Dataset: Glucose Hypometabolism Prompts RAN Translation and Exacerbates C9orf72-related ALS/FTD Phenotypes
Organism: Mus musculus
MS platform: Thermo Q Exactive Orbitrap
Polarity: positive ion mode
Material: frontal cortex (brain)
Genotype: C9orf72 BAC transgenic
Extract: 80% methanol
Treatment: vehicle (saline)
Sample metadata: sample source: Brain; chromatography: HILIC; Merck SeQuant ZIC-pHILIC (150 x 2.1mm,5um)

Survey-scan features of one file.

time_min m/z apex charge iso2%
9.00 170.099 2.5e4 - -
9.02 216.079 2.9e4 - -
9.02 154.049 2.8e4 - -
9.02 214.144 2.8e4 - -
9.02 176.104 2.7e4 - -
9.02 163.139 2.6e4 - -
9.04 177.086 9.4e4 - -
9.04 340.197 9.1e4 - -
9.04 406.131 7.6e4 - -
9.04 405.198 4.3e4 - -
9.04 117.065 4.3e4 - -
9.04 177.111 2.6e4 - -
9.06 218.113 1.6e5 - -
9.06 108.068 5.8e4 - -
9.06 231.133 5.3e4 - -
9.06 174.112 3.4e4 - -
9.06 266.122 3.0e4 - -
9.06 294.153 2.9e4 - -
9.06 187.107 2.8e4 - -
9.06 152.081 2.7e4 - -
9.06 226.047 2.5e4 - -
9.08 205.068 2.4e5 - -
9.08 258.109 2.1e5 1 -
9.08 195.122 1.6e5 - -
9.08 111.055 1.4e5 - -
9.08 96.044 8.3e4 - -
9.08 190.107 7.8e4 - -
9.08 211.996 6.6e4 - -
9.08 441.154 4.0e4 - -
9.08 112.050 3.8e4 - -
9.08 279.685 3.7e4 - -
9.08 185.092 3.0e4 - -
9.08 215.063 2.9e4 - -
9.08 298.096 2.8e4 - -
9.08 144.076 2.8e4 - -
9.08 252.972 2.4e4 - -
9.08 277.120 2.4e4 - -
9.10 170.969 1.9e5 - -
9.10 174.033 1.8e5 - -
9.10 90.091 1.5e5 - -
9.10 103.086 1.4e5 - -
9.10 160.071 8.0e4 - -
9.10 185.114 5.8e4 - -
9.10 110.060 5.0e4 - -
9.10 169.097 4.6e4 - -
9.10 212.149 4.3e4 - -
9.10 188.139 3.8e4 - -
9.10 179.048 3.7e4 - -
9.10 189.123 3.5e4 - -
9.10 134.071 2.8e4 - -
9.10 295.128 2.8e4 - -
9.10 466.918 2.5e4 - -
9.12 596.215 9.9e4 1 -
9.12 235.128 5.1e4 - -
9.12 94.065 2.9e4 - -
9.12 146.092 2.8e4 - -
9.12 186.943 2.7e4 - -
9.12 224.185 2.6e4 - -
9.14 194.102 2.5e5 1 -
9.14 120.065 9.0e4 - -
9.14 117.102 5.1e4 - -
9.14 158.081 5.1e4 - -
9.14 165.113 5.0e4 - -
9.14 188.091 4.7e4 - -
9.14 407.109 4.4e4 - -
9.14 194.048 3.6e4 - -
9.14 216.133 3.5e4 - -
9.14 290.268 2.8e4 - -
9.14 226.079 2.4e4 - -
9.16 147.076 2.1e5 - -
9.16 86.060 1.7e5 - -
9.16 207.123 1.3e5 - -
9.16 140.070 1.0e5 - -
9.16 248.123 5.8e4 - -
9.16 191.102 5.6e4 - -
9.16 120.055 4.5e4 - -
9.16 156.138 4.2e4 - -
9.16 204.097 3.5e4 - -
9.16 281.112 3.2e4 - -
9.16 187.180 2.4e4 - -
9.16 163.127 2.4e4 - -
9.19 204.109 1.0e5 - -
9.19 127.106 9.1e4 - -
9.19 109.076 8.9e4 - -
9.19 223.092 8.7e4 - -
9.19 145.985 4.3e4 - -
9.19 302.159 4.2e4 - -
9.19 172.096 3.7e4 - -
9.19 106.082 3.5e4 - -
9.19 261.047 2.9e4 - -
9.21 245.074 2.9e5 1 -
9.21 197.053 1.8e5 - -
9.21 106.090 6.4e4 - -
9.21 99.055 4.9e4 - -
9.21 136.021 2.7e4 - -
9.23 175.071 1.1e5 - -
9.23 172.116 7.4e4 - -
9.23 173.078 6.3e4 - -
9.23 232.128 5.3e4 - -
9.23 168.065 4.6e4 - -
9.23 158.044 2.9e4 - -
9.23 235.080 2.7e4 - -
9.25 107.089 4.2e5 1 -
9.25 127.050 3.5e5 1 -
9.25 88.075 3.2e5 - -
9.25 151.096 2.3e5 - -
9.25 184.063 2.0e5 - -
9.25 154.086 1.8e5 1 -
9.25 263.159 1.2e5 - -
9.25 70.065 3.2e4 - -
9.25 163.126 2.8e4 - -
9.27 105.074 8.2e4 - -
9.27 167.081 6.0e4 - -
9.27 371.112 5.8e4 - -
9.27 322.909 5.0e4 - -
9.27 365.173 4.4e4 - -
9.27 142.086 4.3e4 - -
9.27 170.081 2.5e4 - -
9.29 74.096 3.8e5 - -
9.29 260.171 1.5e5 - -
9.29 146.081 6.9e4 - -
9.29 207.097 4.4e4 - -
9.29 233.062 4.4e4 - -
9.29 457.110 4.2e4 - -
9.29 271.074 3.7e4 - -
9.29 257.099 3.3e4 - -
9.29 89.071 2.6e4 - -
9.31 156.076 1.4e5 - -
9.31 206.102 9.3e4 - -
9.31 321.165 6.4e4 - -
9.31 168.076 5.4e4 - -
9.31 261.144 5.3e4 - -
9.31 180.086 3.3e4 - -
9.31 159.076 2.6e4 - -
9.31 92.070 2.5e4 - -
9.34 146.980 4.3e5 - -
9.34 276.143 3.7e5 1 -
9.34 112.087 3.7e5 1 -
9.34 163.053 2.1e5 - -
9.34 230.113 1.7e5 - -
9.34 188.035 1.2e5 - -
9.34 235.912 8.9e4 - -
9.34 233.914 8.1e4 - -
9.34 186.123 8.1e4 - -
9.34 113.071 6.7e4 - -
9.34 149.026 5.5e4 - -
9.34 229.118 4.8e4 - -
9.34 307.095 3.7e4 - -
9.34 194.084 3.1e4 - -
9.34 202.070 3.0e4 - -
9.34 317.173 3.0e4 - -
9.34 181.097 2.7e4 - -
9.34 136.087 2.5e4 - -
9.36 233.149 3.2e5 1 -
9.36 148.096 2.8e5 - -
9.36 243.108 2.0e5 - -
9.36 290.159 1.8e5 1 -
9.36 262.127 1.8e5 - -
9.36 231.144 1.4e5 - -
9.36 198.974 1.1e5 - -
9.36 198.088 1.1e5 - -
9.36 276.191 1.1e5 - -
9.36 162.076 8.3e4 - -
9.36 254.160 7.7e4 - -
9.36 138.055 6.1e4 - -
9.36 177.087 5.6e4 - -
9.36 241.079 4.6e4 - -
9.36 308.090 4.1e4 - -
9.36 239.138 4.0e4 - -
9.36 189.134 4.0e4 - -
9.36 228.195 4.0e4 - -
9.36 329.004 3.6e4 - -
9.36 230.230 2.5e4 - -
9.38 203.138 3.4e5 1 -
9.38 155.010 1.4e5 - -
9.38 127.086 9.3e4 - -
9.38 199.180 8.3e4 - -
9.38 373.218 6.7e4 - -
9.38 89.059 6.7e4 - -
9.38 250.050 6.4e4 - -
9.38 172.036 6.2e4 - -
9.40 336.086 3.6e5 - -
9.40 198.043 1.9e5 - -
9.40 198.112 1.2e5 - -
9.40 384.064 1.1e5 - -
9.40 288.143 9.8e4 - -
9.40 235.024 9.7e4 - -
9.40 131.081 8.2e4 - -
9.40 170.096 7.9e4 - -
9.42 362.082 3.1e5 - -
9.42 107.070 2.4e5 - -
9.42 786.161 2.2e5 1 -
9.42 210.053 2.0e5 - -
9.42 362.094 8.0e4 - -
9.42 327.007 3.4e4 - -
9.44 130.086 1.3e5 - -
9.44 124.999 6.2e4 - -
9.46 668.262 3.7e5 - -
9.46 241.129 2.5e5 - -
9.46 258.128 1.5e5 - -
